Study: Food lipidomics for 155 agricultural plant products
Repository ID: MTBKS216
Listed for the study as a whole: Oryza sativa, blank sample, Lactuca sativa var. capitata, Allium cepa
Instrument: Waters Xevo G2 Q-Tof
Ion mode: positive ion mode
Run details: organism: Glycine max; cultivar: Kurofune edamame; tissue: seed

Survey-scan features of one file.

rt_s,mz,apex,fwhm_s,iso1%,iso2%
183,267.1504,7.9e2,2,-,-
183,894.7516,7.3e2,6,-,-
183,381.3060,7.0e2,4,-,-
183,311.2953,6.9e2,4,-,-
183,690.5089,6.6e2,7,-,-
183,818.5740,6.4e2,2,-,-
183,260.1487,1.3e3,5,-,-
183,199.1715,6.8e2,9,-,-
183,272.1499,5.9e2,5,-,-
183,173.0816,5.4e2,12,-,-
183,251.1808,9.3e2,3,-,-
183,271.1578,5.5e2,7,-,-
184,849.5187,8.4e2,2,-,-
184,244.1555,7.2e2,12,-,-
184,255.1265,5.6e2,4,-,-
184,253.1462,1.0e3,7,-,-
184,584.3900,8.9e2,3,-,-
184,223.1331,6.5e2,4,-,-
184,211.1330,1.8e3,18,-,-
184,255.1587,9.7e2,16,-,-
184,246.1673,7.1e2,2,-,-
184,900.7994,6.2e2,5,-,-
184,283.2643,6.0e2,5,-,-
184,156.1099,5.6e2,2,-,-
184,225.1453,5.5e2,11,-,-
185,211.0971,1.3e3,2,-,-
185,157.0847,1.0e3,3,-,-
185,218.1388,8.6e2,2,-,-
185,139.0750,7.8e2,6,-,-
185,251.1608,6.2e2,2,-,-
185,181.1204,5.5e2,21,-,-
185,599.3630,1.8e3,2,-,-
185,228.1963,1.7e3,42,-,-
185,251.1858,1.1e3,4,-,-
185,144.9821,1.0e3,21,-,-
185,898.7876,9.4e2,21,-,-
185,382.3499,8.7e2,3,-,-
185,115.0763,8.2e2,4,-,-
185,832.5488,6.5e2,4,-,-
185,111.0805,6.4e2,12,-,-
